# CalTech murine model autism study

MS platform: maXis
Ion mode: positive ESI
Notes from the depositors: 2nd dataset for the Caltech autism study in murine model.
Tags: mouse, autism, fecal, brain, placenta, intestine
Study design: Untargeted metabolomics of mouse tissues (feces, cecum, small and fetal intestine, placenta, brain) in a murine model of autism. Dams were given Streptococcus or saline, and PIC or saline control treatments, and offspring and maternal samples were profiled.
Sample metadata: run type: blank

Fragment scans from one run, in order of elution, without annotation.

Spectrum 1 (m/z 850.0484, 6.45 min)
(808.0035 m/z, 999); (850.0500 m/z, 364); (809.0082 m/z, 200); (187.0814 m/z, 114); (299.2463 m/z, 107); (549.5001 m/z, 100); (347.9850 m/z, 97); (669.4003 m/z, 97); (323.0632 m/z, 90); (450.7995 m/z, 84)

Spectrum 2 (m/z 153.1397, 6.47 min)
(153.1380 m/z, 999); (107.0629 m/z, 110); (97.9892 m/z, 61); (111.0093 m/z, 53); (135.0308 m/z, 40)

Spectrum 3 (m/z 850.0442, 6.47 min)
(807.9988 m/z, 999); (850.0414 m/z, 449); (808.9961 m/z, 257); (107.9654 m/z, 139); (563.9582 m/z, 130); (429.7707 m/z, 126); (474.2052 m/z, 126); (577.5118 m/z, 126); (619.6972 m/z, 122); (249.0108 m/z, 118)

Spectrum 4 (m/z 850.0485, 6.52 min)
(807.9937 m/z, 999); (850.0439 m/z, 380); (808.9982 m/z, 307); (245.9388 m/z, 243); (207.9910 m/z, 183); (847.5877 m/z, 165); (431.9499 m/z, 160); (259.9736 m/z, 147); (806.5161 m/z, 147); (247.0628 m/z, 142)

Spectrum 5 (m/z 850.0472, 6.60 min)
(808.0040 m/z, 999); (850.0532 m/z, 535); (175.9901 m/z, 291); (283.9876 m/z, 197); (563.9672 m/z, 197); (631.3399 m/z, 197); (809.0260 m/z, 197); (519.6657 m/z, 183); (757.4353 m/z, 178); (837.0938 m/z, 174)

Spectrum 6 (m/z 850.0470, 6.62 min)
(807.9951 m/z, 999); (850.0499 m/z, 611); (563.9670 m/z, 176); (675.9756 m/z, 157); (299.9368 m/z, 150); (543.9561 m/z, 150); (533.2546 m/z, 146); (561.0204 m/z, 124); (590.2461 m/z, 124); (739.6694 m/z, 121)

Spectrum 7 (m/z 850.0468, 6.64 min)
(807.9966 m/z, 999); (850.0481 m/z, 328); (809.0067 m/z, 189); (299.2655 m/z, 153); (841.4517 m/z, 125); (131.0689 m/z, 121); (675.9284 m/z, 121); (295.9272 m/z, 118); (151.0090 m/z, 114); (525.4638 m/z, 114)

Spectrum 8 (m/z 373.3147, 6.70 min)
(373.3147 m/z, 999); (241.1853 m/z, 168); (344.2214 m/z, 146); (355.3072 m/z, 146); (291.8149 m/z, 125); (103.0224 m/z, 116); (162.9151 m/z, 116); (327.9787 m/z, 116); (151.9902 m/z, 112); (208.1796 m/z, 112)

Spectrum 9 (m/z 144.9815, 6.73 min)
(121.9652 m/z, 999); (144.9838 m/z, 462); (84.9590 m/z, 179); (117.0694 m/z, 81); (85.0243 m/z, 72); (131.9511 m/z, 68); (93.0367 m/z, 46)

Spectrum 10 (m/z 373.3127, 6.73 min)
(373.3117 m/z, 999); (280.2635 m/z, 143); (123.0477 m/z, 136); (343.1799 m/z, 111); (335.9436 m/z, 94); (284.8079 m/z, 90); (275.1845 m/z, 87); (269.2600 m/z, 84); (287.0293 m/z, 80); (131.0884 m/z, 77)

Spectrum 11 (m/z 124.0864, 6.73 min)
(124.0848 m/z, 999); (116.9679 m/z, 283); (100.0352 m/z, 156); (113.9626 m/z, 116)

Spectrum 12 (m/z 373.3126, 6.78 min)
(373.3135 m/z, 999); (121.0313 m/z, 176); (188.0929 m/z, 122); (290.9042 m/z, 95); (149.0987 m/z, 83); (123.0625 m/z, 73); (147.0804 m/z, 73); (362.3599 m/z, 73); (174.0389 m/z, 68); (77.0073 m/z, 66)

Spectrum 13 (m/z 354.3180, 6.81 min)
(354.3196 m/z, 999); (331.3025 m/z, 704); (332.3077 m/z, 365); (99.0608 m/z, 184); (161.0950 m/z, 114); (203.0493 m/z, 114); (331.2513 m/z, 114); (113.0756 m/z, 107); (314.3130 m/z, 101); (201.8782 m/z, 97)

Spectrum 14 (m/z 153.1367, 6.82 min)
(153.1400 m/z, 999); (111.0795 m/z, 111); (130.0432 m/z, 108); (85.9461 m/z, 93); (108.9560 m/z, 77); (124.1013 m/z, 74); (132.9669 m/z, 43)

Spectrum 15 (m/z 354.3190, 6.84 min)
(354.3154 m/z, 999); (331.2981 m/z, 531); (230.1454 m/z, 274); (131.0880 m/z, 257); (349.3175 m/z, 257); (143.0885 m/z, 220); (116.0612 m/z, 180); (254.8662 m/z, 153); (107.0524 m/z, 144); (157.0569 m/z, 130)

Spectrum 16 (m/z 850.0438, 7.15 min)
(807.9943 m/z, 999); (850.0438 m/z, 320); (809.0149 m/z, 283); (846.5917 m/z, 262); (846.4528 m/z, 187); (305.0291 m/z, 150); (185.0691 m/z, 137); (396.7587 m/z, 137); (766.4800 m/z, 137); (754.5632 m/z, 121)

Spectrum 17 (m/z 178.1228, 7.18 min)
(178.1241 m/z, 999); (119.0489 m/z, 224); (91.0536 m/z, 65); (161.0756 m/z, 54)

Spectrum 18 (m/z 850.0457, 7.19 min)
(808.0078 m/z, 999); (850.0543 m/z, 653); (283.9962 m/z, 230); (809.0096 m/z, 162); (505.3519 m/z, 158); (755.5523 m/z, 142); (776.6331 m/z, 142); (504.3403 m/z, 129); (279.9692 m/z, 103); (846.5878 m/z, 100)

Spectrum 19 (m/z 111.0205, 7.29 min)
(97.0104 m/z, 999); (87.0032 m/z, 619); (106.0137 m/z, 565); (96.0092 m/z, 418); (88.0041 m/z, 319); (100.0110 m/z, 274); (109.0162 m/z, 243); (107.0104 m/z, 223); (99.0081 m/z, 169); (98.0041 m/z, 121)

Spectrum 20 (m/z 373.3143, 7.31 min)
(373.3141 m/z, 999); (371.2196 m/z, 201); (117.0734 m/z, 129); (141.1135 m/z, 129); (220.9271 m/z, 115); (275.0551 m/z, 111); (268.2652 m/z, 108); (336.3860 m/z, 104); (131.0832 m/z, 101); (203.1764 m/z, 97)

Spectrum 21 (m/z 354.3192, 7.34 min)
(354.3182 m/z, 999); (331.3053 m/z, 861); (332.3052 m/z, 362); (313.2913 m/z, 286); (131.0879 m/z, 250); (231.1445 m/z, 148); (148.0874 m/z, 123); (75.0264 m/z, 112); (135.0842 m/z, 101); (332.2107 m/z, 98)

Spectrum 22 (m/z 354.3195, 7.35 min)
(354.3181 m/z, 999); (331.3023 m/z, 956); (332.3044 m/z, 485); (349.3076 m/z, 221); (159.9807 m/z, 171); (77.0034 m/z, 139); (131.0908 m/z, 115); (350.3207 m/z, 105); (344.2392 m/z, 99); (87.0248 m/z, 96)

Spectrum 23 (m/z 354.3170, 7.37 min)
(354.3199 m/z, 999); (331.3039 m/z, 738); (332.3099 m/z, 131); (230.1393 m/z, 101); (77.0075 m/z, 95); (221.1235 m/z, 95); (313.3016 m/z, 95); (99.0610 m/z, 89); (223.0570 m/z, 89); (310.9182 m/z, 86)

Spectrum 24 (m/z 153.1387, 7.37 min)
(153.1372 m/z, 999); (125.0603 m/z, 160); (112.0173 m/z, 156); (130.0477 m/z, 131); (101.0106 m/z, 118); (116.9678 m/z, 114); (136.0717 m/z, 105); (126.0706 m/z, 101); (82.0394 m/z, 97)

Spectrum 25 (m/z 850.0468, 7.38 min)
(807.9987 m/z, 999); (850.0397 m/z, 380); (675.9854 m/z, 213); (305.9770 m/z, 193); (300.2566 m/z, 132); (452.9330 m/z, 129); (808.9941 m/z, 126); (769.6945 m/z, 122); (774.9214 m/z, 119); (606.5952 m/z, 116)

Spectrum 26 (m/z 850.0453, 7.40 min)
(808.0033 m/z, 999); (850.0417 m/z, 161); (848.4557 m/z, 152); (809.0066 m/z, 146); (245.9383 m/z, 112); (598.6366 m/z, 106); (124.9967 m/z, 97); (258.0135 m/z, 97); (847.5551 m/z, 94); (396.3925 m/z, 88)

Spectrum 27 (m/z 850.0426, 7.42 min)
(808.0038 m/z, 999); (850.0551 m/z, 420); (808.9962 m/z, 149); (269.2496 m/z, 133); (352.0497 m/z, 101); (397.1614 m/z, 101); (655.9720 m/z, 101); (845.5224 m/z, 98); (289.9769 m/z, 92); (411.9325 m/z, 92)

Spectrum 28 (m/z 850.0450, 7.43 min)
(807.9995 m/z, 999); (850.0417 m/z, 269); (809.0168 m/z, 162); (847.3652 m/z, 150); (233.9892 m/z, 119); (469.1289 m/z, 112); (695.9894 m/z, 109); (173.0677 m/z, 97); (551.5004 m/z, 94); (563.0831 m/z, 94)

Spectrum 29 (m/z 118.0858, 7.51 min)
(118.0855 m/z, 999); (91.0561 m/z, 86)

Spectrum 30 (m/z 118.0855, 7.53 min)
(118.0847 m/z, 999); (116.9714 m/z, 251); (117.9802 m/z, 109)

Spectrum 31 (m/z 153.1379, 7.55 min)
(153.1371 m/z, 999); (97.0114 m/z, 206); (111.0212 m/z, 108)

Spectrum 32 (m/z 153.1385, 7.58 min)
(153.1381 m/z, 999); (142.9635 m/z, 154); (134.9971 m/z, 40)

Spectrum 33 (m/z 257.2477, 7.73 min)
(257.2501 m/z, 999); (128.0175 m/z, 149); (111.1205 m/z, 142); (196.8589 m/z, 142); (239.1494 m/z, 115); (163.1469 m/z, 111); (133.0772 m/z, 96); (161.0049 m/z, 96); (231.2532 m/z, 96); (159.0062 m/z, 92)

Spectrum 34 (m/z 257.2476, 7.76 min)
(257.2499 m/z, 999); (89.0580 m/z, 71); (239.1435 m/z, 67); (199.0989 m/z, 64); (117.0900 m/z, 51); (83.0216 m/z, 46); (115.0635 m/z, 46); (191.1688 m/z, 42); (240.1495 m/z, 42); (187.1747 m/z, 41)

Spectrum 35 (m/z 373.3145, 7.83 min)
(373.3106 m/z, 999); (242.9741 m/z, 149); (313.2927 m/z, 132); (249.1358 m/z, 115); (299.0311 m/z, 115); (213.1540 m/z, 111); (121.0311 m/z, 95); (115.0773 m/z, 91); (108.0894 m/z, 88); (304.8492 m/z, 88)

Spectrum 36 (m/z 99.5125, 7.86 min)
(96.0070 m/z, 999); (97.0121 m/z, 874); (79.0197 m/z, 609); (92.9541 m/z, 484); (97.0387 m/z, 359); (77.9994 m/z, 265)

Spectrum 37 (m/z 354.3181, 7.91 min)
(354.3185 m/z, 999); (331.3004 m/z, 887); (332.3072 m/z, 305); (349.3146 m/z, 211); (95.0171 m/z, 172); (313.2959 m/z, 163); (333.3174 m/z, 163); (117.0738 m/z, 148); (147.0841 m/z, 148); (238.8818 m/z, 130)

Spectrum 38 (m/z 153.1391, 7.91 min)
(153.1395 m/z, 999); (88.0263 m/z, 135); (133.9308 m/z, 111)

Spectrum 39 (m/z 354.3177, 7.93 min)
(354.3181 m/z, 999); (331.3005 m/z, 256); (332.3098 m/z, 213); (145.1070 m/z, 188); (349.3166 m/z, 160); (313.2915 m/z, 142); (80.9476 m/z, 139); (77.0399 m/z, 124); (255.0922 m/z, 124); (132.0916 m/z, 117)

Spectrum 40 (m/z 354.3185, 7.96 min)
(354.3158 m/z, 999); (331.3044 m/z, 631); (332.3101 m/z, 218); (135.0880 m/z, 123); (313.3045 m/z, 119); (273.0452 m/z, 83); (147.0794 m/z, 78); (77.0051 m/z, 74); (148.0871 m/z, 74); (198.0740 m/z, 74)

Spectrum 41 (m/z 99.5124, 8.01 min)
(88.0045 m/z, 999); (89.9789 m/z, 644); (87.0031 m/z, 322)

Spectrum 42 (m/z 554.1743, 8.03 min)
(223.0641 m/z, 999); (371.1033 m/z, 887); (225.0423 m/z, 741); (299.0623 m/z, 696); (372.1033 m/z, 418); (355.0696 m/z, 351); (373.0984 m/z, 272); (224.0678 m/z, 244); (285.0065 m/z, 208); (227.0399 m/z, 202)

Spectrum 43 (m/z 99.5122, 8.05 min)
(97.0108 m/z, 999); (86.9994 m/z, 375); (88.0047 m/z, 264)

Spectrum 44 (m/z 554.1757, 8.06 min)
(371.0995 m/z, 999); (223.0646 m/z, 893); (355.0688 m/z, 589); (372.1002 m/z, 486); (285.0139 m/z, 450); (225.0499 m/z, 377); (299.0598 m/z, 353); (373.0905 m/z, 329); (224.0643 m/z, 253); (266.9953 m/z, 250)

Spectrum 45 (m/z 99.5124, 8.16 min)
(88.0018 m/z, 999); (83.9970 m/z, 410); (88.0210 m/z, 410); (96.0092 m/z, 384); (97.0015 m/z, 295)

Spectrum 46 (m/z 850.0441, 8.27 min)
(808.0016 m/z, 999); (809.0084 m/z, 285); (850.0544 m/z, 274); (832.5068 m/z, 209); (232.9218 m/z, 165); (543.9553 m/z, 146); (288.0049 m/z, 132); (550.5009 m/z, 121); (254.9544 m/z, 117); (523.9525 m/z, 117)

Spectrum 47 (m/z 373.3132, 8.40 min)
(373.3128 m/z, 999); (147.0758 m/z, 127); (95.0875 m/z, 111); (348.9461 m/z, 111); (228.0881 m/z, 107); (331.1107 m/z, 92); (117.0750 m/z, 88); (332.2932 m/z, 88); (274.9563 m/z, 84); (311.1844 m/z, 84)

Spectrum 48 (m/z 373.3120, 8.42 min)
(373.3164 m/z, 999); (301.1728 m/z, 105); (332.1855 m/z, 81); (113.0635 m/z, 70); (230.1633 m/z, 70); (196.8840 m/z, 67); (355.2884 m/z, 65); (143.0711 m/z, 59); (341.9718 m/z, 59); (303.2708 m/z, 57)

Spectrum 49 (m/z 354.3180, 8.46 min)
(331.3042 m/z, 999); (354.3206 m/z, 746); (349.3136 m/z, 213); (75.0266 m/z, 164); (95.0175 m/z, 146); (313.3054 m/z, 146); (332.3033 m/z, 132); (147.0822 m/z, 114); (333.3105 m/z, 96); (117.0582 m/z, 90)

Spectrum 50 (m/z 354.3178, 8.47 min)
(354.3183 m/z, 999); (331.3048 m/z, 751); (349.3138 m/z, 135); (332.3088 m/z, 132); (313.2906 m/z, 105); (107.0507 m/z, 72); (113.0833 m/z, 55); (248.2173 m/z, 55); (253.2954 m/z, 50); (334.3042 m/z, 49)

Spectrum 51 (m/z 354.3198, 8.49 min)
(354.3196 m/z, 999); (331.3039 m/z, 882); (99.0642 m/z, 135); (332.3071 m/z, 115); (331.2654 m/z, 98); (77.0100 m/z, 88); (226.9572 m/z, 81); (271.0846 m/z, 77); (113.0769 m/z, 68); (313.2921 m/z, 62)

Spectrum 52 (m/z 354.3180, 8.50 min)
(354.3195 m/z, 999); (331.3006 m/z, 726); (332.3024 m/z, 249); (99.0629 m/z, 185); (75.0288 m/z, 129); (184.8884 m/z, 129); (313.2923 m/z, 109); (131.0863 m/z, 105); (77.0046 m/z, 82); (169.1583 m/z, 74)

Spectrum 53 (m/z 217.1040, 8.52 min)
(217.1053 m/z, 999); (133.9359 m/z, 80); (111.1205 m/z, 65); (116.9708 m/z, 61); (158.0828 m/z, 61); (176.9532 m/z, 41)

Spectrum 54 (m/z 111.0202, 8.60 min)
(88.0033 m/z, 999); (97.0104 m/z, 871); (87.0055 m/z, 475); (96.0102 m/z, 384); (109.0199 m/z, 356); (100.0133 m/z, 326); (106.0136 m/z, 238); (78.0006 m/z, 125); (98.0110 m/z, 110); (98.9993 m/z, 107)

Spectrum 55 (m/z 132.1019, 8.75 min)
(132.1037 m/z, 999); (111.0204 m/z, 805); (97.0098 m/z, 654); (86.0976 m/z, 596); (106.0128 m/z, 377); (115.9628 m/z, 361); (120.0218 m/z, 303); (107.0110 m/z, 288); (121.9680 m/z, 235); (112.0165 m/z, 199)

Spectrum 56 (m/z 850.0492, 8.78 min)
(807.9940 m/z, 999); (850.0583 m/z, 604); (832.4712 m/z, 195); (137.1319 m/z, 180); (774.5341 m/z, 180); (523.9773 m/z, 170); (831.4579 m/z, 170); (808.9948 m/z, 165); (480.9904 m/z, 160); (754.5402 m/z, 160)

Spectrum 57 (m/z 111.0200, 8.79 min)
(106.0137 m/z, 999); (97.0094 m/z, 913); (88.0056 m/z, 792); (100.0126 m/z, 440); (109.0205 m/z, 431); (99.0119 m/z, 274); (98.0052 m/z, 204); (108.0706 m/z, 124); (77.9979 m/z, 118); (97.0303 m/z, 115)

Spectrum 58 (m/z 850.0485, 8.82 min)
(807.9933 m/z, 999); (207.2116 m/z, 173); (505.3401 m/z, 163); (93.0700 m/z, 158); (833.4796 m/z, 148); (367.1163 m/z, 143); (538.2445 m/z, 139); (322.0287 m/z, 134); (510.1536 m/z, 134); (663.8149 m/z, 134)

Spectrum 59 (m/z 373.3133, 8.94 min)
(373.3145 m/z, 999); (307.9289 m/z, 109); (355.2790 m/z, 78); (103.0181 m/z, 75); (333.8211 m/z, 63); (141.0253 m/z, 58); (268.2618 m/z, 58); (355.0770 m/z, 55); (356.0692 m/z, 52); (270.1609 m/z, 49)

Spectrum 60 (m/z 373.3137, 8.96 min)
(373.3122 m/z, 999); (244.2048 m/z, 102); (121.0311 m/z, 100); (333.2962 m/z, 70); (269.2643 m/z, 68); (103.0228 m/z, 66); (293.3073 m/z, 66); (314.8472 m/z, 66); (263.2504 m/z, 64); (104.0248 m/z, 60)

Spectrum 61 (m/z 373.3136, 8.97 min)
(373.3130 m/z, 999); (117.0750 m/z, 114); (189.1651 m/z, 95); (333.8406 m/z, 95); (313.1015 m/z, 89); (295.0365 m/z, 86); (123.1154 m/z, 76); (184.9806 m/z, 76); (207.0617 m/z, 76); (193.1218 m/z, 70)

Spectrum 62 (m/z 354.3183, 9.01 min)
(331.3018 m/z, 999); (332.3038 m/z, 744); (354.3206 m/z, 501); (131.0944 m/z, 316); (314.2902 m/z, 238); (77.0061 m/z, 229); (132.0896 m/z, 177); (349.3114 m/z, 173); (313.2907 m/z, 156); (292.1966 m/z, 143)

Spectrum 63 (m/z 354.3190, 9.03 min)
(354.3190 m/z, 999); (331.3064 m/z, 813); (332.3047 m/z, 328); (349.3102 m/z, 300); (131.0886 m/z, 227); (331.2673 m/z, 189); (313.2946 m/z, 183); (121.0322 m/z, 129); (173.1402 m/z, 104); (314.2824 m/z, 104)

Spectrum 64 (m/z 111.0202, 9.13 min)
(97.0094 m/z, 999); (109.0193 m/z, 362); (106.0153 m/z, 326); (100.0134 m/z, 284); (88.0048 m/z, 197); (96.0082 m/z, 152); (87.0048 m/z, 130); (88.0263 m/z, 87); (98.0122 m/z, 74); (78.9959 m/z, 67)

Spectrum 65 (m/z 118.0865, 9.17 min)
(118.0851 m/z, 999); (76.9319 m/z, 62)

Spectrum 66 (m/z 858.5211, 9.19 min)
(207.9993 m/z, 999); (858.5146 m/z, 569); (673.5317 m/z, 478); (305.9787 m/z, 415); (797.5112 m/z, 246); (120.9646 m/z, 203); (306.9787 m/z, 203); (313.2708 m/z, 193); (597.4959 m/z, 179); (677.5619 m/z, 179)

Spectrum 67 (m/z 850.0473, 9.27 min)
(807.9977 m/z, 999); (850.0413 m/z, 518); (305.9841 m/z, 193); (563.9562 m/z, 177); (462.8994 m/z, 169); (282.0049 m/z, 165); (411.9500 m/z, 156); (809.0025 m/z, 148); (655.9734 m/z, 140); (439.3289 m/z, 132)

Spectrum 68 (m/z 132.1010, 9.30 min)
(106.0145 m/z, 999); (132.1045 m/z, 623); (88.0036 m/z, 518); (98.0083 m/z, 488); (97.0133 m/z, 443); (111.0208 m/z, 406); (86.0935 m/z, 353); (120.0302 m/z, 315); (129.0315 m/z, 293); (109.0202 m/z, 240)

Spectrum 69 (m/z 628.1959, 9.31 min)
(371.0992 m/z, 999); (223.0634 m/z, 640); (299.0611 m/z, 466); (355.0666 m/z, 427); (225.0411 m/z, 393); (372.1011 m/z, 359); (300.0661 m/z, 325); (297.0777 m/z, 315); (285.0110 m/z, 302); (373.1004 m/z, 268)

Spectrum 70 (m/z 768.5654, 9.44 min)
(184.0735 m/z, 999); (627.5375 m/z, 434); (629.5620 m/z, 200); (203.1814 m/z, 121); (146.9840 m/z, 116); (341.3099 m/z, 109); (447.1039 m/z, 109); (361.2701 m/z, 104); (627.4882 m/z, 96); (214.9986 m/z, 89)

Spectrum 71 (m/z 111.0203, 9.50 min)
(88.0028 m/z, 999); (97.0093 m/z, 785); (106.0152 m/z, 495); (100.0129 m/z, 335); (109.0176 m/z, 190); (96.0123 m/z, 178); (107.0125 m/z, 100); (98.0145 m/z, 91); (105.0133 m/z, 87); (88.9535 m/z, 63)

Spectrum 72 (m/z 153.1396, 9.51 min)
(153.1384 m/z, 999); (107.0128 m/z, 119); (111.0935 m/z, 71); (112.0143 m/z, 66)

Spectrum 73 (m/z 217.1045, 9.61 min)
(217.1024 m/z, 999); (174.9527 m/z, 168); (176.0555 m/z, 76); (153.9161 m/z, 73); (199.0647 m/z, 68); (169.9563 m/z, 57); (194.9502 m/z, 52); (126.9562 m/z, 49)

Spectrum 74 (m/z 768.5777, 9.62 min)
(184.0721 m/z, 999); (627.5389 m/z, 564); (628.5490 m/z, 258); (629.5518 m/z, 230); (630.5707 m/z, 181); (330.2774 m/z, 131); (766.6016 m/z, 97); (379.1981 m/z, 88); (274.0902 m/z, 86); (631.5514 m/z, 86)

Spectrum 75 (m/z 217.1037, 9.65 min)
(217.1048 m/z, 999); (135.9225 m/z, 89); (133.1010 m/z, 65); (104.0694 m/z, 63); (174.9589 m/z, 61); (153.9391 m/z, 55); (181.1267 m/z, 52)

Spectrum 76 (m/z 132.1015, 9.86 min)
(106.0146 m/z, 999); (86.0974 m/z, 835); (132.0995 m/z, 622); (109.0172 m/z, 431); (121.9656 m/z, 301); (88.0048 m/z, 260); (89.0003 m/z, 233); (91.0055 m/z, 219); (116.9712 m/z, 178); (112.0177 m/z, 171)

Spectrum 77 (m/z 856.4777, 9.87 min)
(305.9825 m/z, 999); (856.4749 m/z, 736); (207.9947 m/z, 265); (854.4860 m/z, 210); (797.5089 m/z, 163); (835.4976 m/z, 130); (184.0732 m/z, 125); (552.5118 m/z, 103); (307.9858 m/z, 94); (599.5091 m/z, 91)

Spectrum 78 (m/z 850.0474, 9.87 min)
(808.0048 m/z, 999); (284.0022 m/z, 959); (268.0069 m/z, 541); (850.0447 m/z, 517); (834.5038 m/z, 458); (184.0740 m/z, 394); (551.5065 m/z, 350); (808.9967 m/z, 251); (675.9750 m/z, 226); (652.5297 m/z, 221)

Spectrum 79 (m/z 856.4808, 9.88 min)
(305.9806 m/z, 999); (856.4780 m/z, 651); (207.9946 m/z, 337); (306.9805 m/z, 185); (835.4825 m/z, 122); (599.5029 m/z, 108); (184.0739 m/z, 100); (285.0043 m/z, 92); (652.5369 m/z, 92); (673.5092 m/z, 87)

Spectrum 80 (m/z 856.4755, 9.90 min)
(305.9817 m/z, 999); (856.4756 m/z, 669); (207.9998 m/z, 359); (306.9789 m/z, 150); (674.5199 m/z, 102); (836.4997 m/z, 98); (184.0705 m/z, 96); (146.9780 m/z, 83); (307.9780 m/z, 80); (284.0009 m/z, 70)

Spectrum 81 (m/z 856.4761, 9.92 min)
(305.9816 m/z, 999); (856.4734 m/z, 576); (207.9995 m/z, 238); (854.4825 m/z, 105); (673.5121 m/z, 80); (120.9664 m/z, 78); (651.5315 m/z, 78); (306.9822 m/z, 74); (756.5712 m/z, 74); (419.0446 m/z, 66)

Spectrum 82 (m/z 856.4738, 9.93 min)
(305.9781 m/z, 999); (856.4711 m/z, 543); (246.9074 m/z, 157); (551.4986 m/z, 154); (184.0715 m/z, 127); (283.9952 m/z, 127); (208.0013 m/z, 112); (854.4770 m/z, 102); (306.9828 m/z, 99); (673.5256 m/z, 95)

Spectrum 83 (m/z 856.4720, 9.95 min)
(305.9800 m/z, 999); (856.4693 m/z, 857); (306.9806 m/z, 338); (207.9946 m/z, 304); (835.4975 m/z, 192); (284.9981 m/z, 162); (599.5038 m/z, 153); (854.4624 m/z, 151); (691.5131 m/z, 120); (303.9874 m/z, 110)

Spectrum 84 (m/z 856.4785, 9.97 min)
(305.9787 m/z, 999); (856.4773 m/z, 611); (306.9823 m/z, 256); (184.0717 m/z, 227); (207.9977 m/z, 204); (771.4963 m/z, 106); (854.4789 m/z, 106); (577.5255 m/z, 95); (284.9918 m/z, 90); (853.4931 m/z, 86)

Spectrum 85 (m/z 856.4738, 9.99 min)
(305.9794 m/z, 999); (856.4714 m/z, 833); (306.9773 m/z, 380); (207.9986 m/z, 330); (184.0729 m/z, 257); (836.5041 m/z, 231); (854.4836 m/z, 188); (283.9997 m/z, 154); (478.3255 m/z, 138); (504.3513 m/z, 128)

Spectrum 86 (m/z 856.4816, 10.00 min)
(305.9786 m/z, 999); (856.4776 m/z, 365); (207.9959 m/z, 185); (184.0739 m/z, 152); (265.9962 m/z, 121); (836.4961 m/z, 121); (283.9968 m/z, 115); (478.3253 m/z, 101); (303.9886 m/z, 97); (504.3492 m/z, 94)

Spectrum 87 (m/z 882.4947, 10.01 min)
(305.9790 m/z, 999); (882.4831 m/z, 360); (284.0000 m/z, 143); (701.5576 m/z, 141); (861.5071 m/z, 131); (184.0764 m/z, 109); (757.5508 m/z, 101); (465.2388 m/z, 98); (843.9745 m/z, 90); (880.5090 m/z, 88)

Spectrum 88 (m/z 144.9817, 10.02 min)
(121.9645 m/z, 999); (144.9808 m/z, 956); (131.9624 m/z, 260); (104.0478 m/z, 193); (116.8622 m/z, 78); (100.1105 m/z, 67); (117.9579 m/z, 64); (134.9781 m/z, 64); (85.0385 m/z, 48); (126.9687 m/z, 48)

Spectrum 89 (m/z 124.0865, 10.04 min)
(124.0851 m/z, 999); (83.0588 m/z, 49)

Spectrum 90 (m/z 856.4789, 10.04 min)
(305.9801 m/z, 999); (856.4770 m/z, 714); (207.9947 m/z, 266); (284.0001 m/z, 217); (307.9788 m/z, 191); (756.5530 m/z, 169); (184.0713 m/z, 167); (478.3223 m/z, 165); (854.4865 m/z, 163); (771.4825 m/z, 114)

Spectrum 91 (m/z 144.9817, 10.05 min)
(121.9663 m/z, 999); (144.9810 m/z, 652); (131.9557 m/z, 153); (98.9723 m/z, 103); (116.9772 m/z, 89); (85.0378 m/z, 83); (85.0631 m/z, 75); (133.9666 m/z, 64); (103.9516 m/z, 58); (121.9415 m/z, 55)

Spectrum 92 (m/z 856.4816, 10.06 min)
(305.9805 m/z, 999); (856.4828 m/z, 936); (184.0747 m/z, 302); (283.9962 m/z, 289); (207.9996 m/z, 256); (306.9803 m/z, 168); (284.9965 m/z, 155); (551.5038 m/z, 147); (552.4949 m/z, 139); (599.5052 m/z, 138)

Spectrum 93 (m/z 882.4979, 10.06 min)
(305.9827 m/z, 999); (882.4918 m/z, 459); (478.3359 m/z, 229); (283.9974 m/z, 195); (306.9836 m/z, 187); (861.5230 m/z, 140); (880.5239 m/z, 116); (303.9875 m/z, 108); (756.5801 m/z, 108); (879.5661 m/z, 106)

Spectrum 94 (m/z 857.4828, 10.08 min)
(305.9812 m/z, 999); (857.4781 m/z, 399); (184.0720 m/z, 318); (207.9984 m/z, 189); (306.9749 m/z, 142); (283.9933 m/z, 117); (854.4788 m/z, 111); (505.3385 m/z, 90); (104.1083 m/z, 86); (246.9077 m/z, 76)

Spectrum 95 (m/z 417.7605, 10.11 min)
(190.9994 m/z, 999); (357.1824 m/z, 926); (215.9600 m/z, 853); (360.1806 m/z, 853); (173.0503 m/z, 755); (256.0032 m/z, 755); (370.1955 m/z, 731); (90.9739 m/z, 682); (174.9848 m/z, 633); (349.1814 m/z, 633)

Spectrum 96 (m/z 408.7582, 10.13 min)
(354.1984 m/z, 999); (125.0000 m/z, 983); (339.1830 m/z, 860); (407.2575 m/z, 661); (276.0216 m/z, 630); (142.9989 m/z, 599); (331.2087 m/z, 569); (332.1816 m/z, 569); (213.0396 m/z, 522); (220.1209 m/z, 507)

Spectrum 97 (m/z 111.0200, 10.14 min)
(106.0138 m/z, 999); (97.0110 m/z, 453); (98.0073 m/z, 271); (88.0039 m/z, 254); (100.0107 m/z, 165); (107.0131 m/z, 110); (109.0188 m/z, 110); (108.1375 m/z, 100); (109.0671 m/z, 69)

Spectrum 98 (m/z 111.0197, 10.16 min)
(97.0091 m/z, 999); (88.0041 m/z, 440); (98.0077 m/z, 273); (77.9994 m/z, 204); (106.0133 m/z, 194); (109.0081 m/z, 118); (89.0003 m/z, 105); (100.0139 m/z, 89); (94.0278 m/z, 79)

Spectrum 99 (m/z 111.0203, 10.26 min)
(97.0112 m/z, 999); (106.0154 m/z, 933); (109.0188 m/z, 533); (88.0057 m/z, 284); (100.0140 m/z, 268); (107.0107 m/z, 124); (95.9652 m/z, 120); (88.9998 m/z, 113); (87.0088 m/z, 109); (99.0154 m/z, 109)

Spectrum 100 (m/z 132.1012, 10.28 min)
(132.0997 m/z, 999); (111.0197 m/z, 924); (98.0068 m/z, 575); (120.0255 m/z, 558); (121.9668 m/z, 541); (112.0180 m/z, 508); (115.9621 m/z, 383); (112.0789 m/z, 366); (78.9981 m/z, 283); (118.0025 m/z, 266)

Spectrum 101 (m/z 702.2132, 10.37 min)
(371.1017 m/z, 999); (184.0724 m/z, 548); (299.0618 m/z, 543); (223.0644 m/z, 528); (355.0664 m/z, 466); (359.0288 m/z, 437); (225.0416 m/z, 425); (285.0094 m/z, 335); (372.1050 m/z, 309); (445.1226 m/z, 304)

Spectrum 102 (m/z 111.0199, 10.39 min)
(106.0148 m/z, 999); (78.9994 m/z, 654); (109.0195 m/z, 509); (107.0124 m/z, 345); (97.0079 m/z, 336); (100.0107 m/z, 300); (88.9957 m/z, 291); (96.0102 m/z, 272); (88.0049 m/z, 218)

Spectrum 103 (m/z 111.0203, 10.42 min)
(97.0081 m/z, 999); (106.0129 m/z, 410); (109.0165 m/z, 369); (107.0185 m/z, 307); (100.0103 m/z, 216); (88.0040 m/z, 174); (98.0042 m/z, 133); (99.0136 m/z, 120); (87.9726 m/z, 116); (95.9993 m/z, 112)

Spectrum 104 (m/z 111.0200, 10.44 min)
(106.0129 m/z, 999); (97.0106 m/z, 890); (88.0050 m/z, 754); (100.0143 m/z, 358); (107.0150 m/z, 322); (109.0196 m/z, 214); (93.0027 m/z, 161); (98.0126 m/z, 130); (96.8869 m/z, 123); (91.0072 m/z, 119)

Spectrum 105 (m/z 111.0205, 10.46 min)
(97.0098 m/z, 999); (88.0048 m/z, 540); (106.0142 m/z, 319); (109.0188 m/z, 271); (89.0018 m/z, 189); (107.0180 m/z, 127); (100.0099 m/z, 122); (79.0015 m/z, 100); (98.0029 m/z, 85); (87.0044 m/z, 80)

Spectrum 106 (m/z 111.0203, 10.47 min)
(97.0093 m/z, 999); (106.0143 m/z, 416); (88.0048 m/z, 323); (100.0129 m/z, 183); (109.0180 m/z, 153); (91.9023 m/z, 86); (78.9986 m/z, 62); (91.0078 m/z, 57); (87.0052 m/z, 49); (102.9561 m/z, 49)

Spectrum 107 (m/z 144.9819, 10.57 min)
(144.9806 m/z, 999); (121.9651 m/z, 971); (131.9619 m/z, 199)

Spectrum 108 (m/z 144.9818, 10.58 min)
(121.9666 m/z, 999); (144.9800 m/z, 529); (116.9727 m/z, 86); (121.9313 m/z, 65); (85.0358 m/z, 61); (137.9872 m/z, 58); (120.9621 m/z, 54); (123.9651 m/z, 42)

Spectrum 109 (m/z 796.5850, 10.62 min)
(655.5665 m/z, 999); (796.5911 m/z, 679); (184.0727 m/z, 531); (656.5679 m/z, 468); (657.5695 m/z, 159); (793.4759 m/z, 104); (133.1018 m/z, 74); (793.5207 m/z, 74); (175.1524 m/z, 72); (88.0387 m/z, 70)

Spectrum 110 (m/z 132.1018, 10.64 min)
(86.0983 m/z, 999); (112.0153 m/z, 782); (115.9690 m/z, 717); (97.0105 m/z, 706); (120.0247 m/z, 652); (132.1040 m/z, 510); (89.0025 m/z, 358); (106.0151 m/z, 358); (121.0226 m/z, 315); (88.0047 m/z, 304)

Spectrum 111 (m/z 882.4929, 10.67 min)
(882.4927 m/z, 999); (305.9786 m/z, 675); (880.5090 m/z, 240); (861.5007 m/z, 145); (793.4803 m/z, 113); (283.9993 m/z, 101); (577.5144 m/z, 97); (625.5008 m/z, 62); (104.1090 m/z, 60); (465.2332 m/z, 60)

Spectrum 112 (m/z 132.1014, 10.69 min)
(111.0226 m/z, 999); (88.0040 m/z, 801); (112.0189 m/z, 776); (97.0069 m/z, 660); (132.1000 m/z, 660); (110.0170 m/z, 627); (109.0154 m/z, 330); (100.0097 m/z, 305); (106.0144 m/z, 264); (113.9636 m/z, 256)

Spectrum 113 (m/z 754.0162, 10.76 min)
(184.0728 m/z, 999); (146.9807 m/z, 233); (697.4799 m/z, 193); (754.0150 m/z, 180); (551.5070 m/z, 128); (573.4871 m/z, 107); (441.2270 m/z, 52); (698.4817 m/z, 46); (552.5101 m/z, 43); (86.0955 m/z, 42)

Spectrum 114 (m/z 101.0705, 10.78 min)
(101.0698 m/z, 999); (98.0086 m/z, 127)

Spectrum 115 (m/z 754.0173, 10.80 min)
(184.0721 m/z, 999); (573.4856 m/z, 304); (754.0100 m/z, 223); (697.4763 m/z, 196); (146.9831 m/z, 193); (751.5424 m/z, 161); (752.0357 m/z, 156); (551.5068 m/z, 116); (87.0444 m/z, 87); (124.9972 m/z, 79)

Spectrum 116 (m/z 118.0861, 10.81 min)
(118.0854 m/z, 999); (114.9819 m/z, 63)

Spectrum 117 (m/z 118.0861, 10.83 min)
(118.0857 m/z, 999); (116.9705 m/z, 220); (117.9613 m/z, 153)

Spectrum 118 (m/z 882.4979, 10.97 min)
(305.9800 m/z, 999); (882.4946 m/z, 752); (283.0168 m/z, 531); (880.5063 m/z, 170); (793.4805 m/z, 162); (306.9836 m/z, 155); (509.2057 m/z, 133); (295.9798 m/z, 126); (285.0006 m/z, 105); (146.9826 m/z, 103)
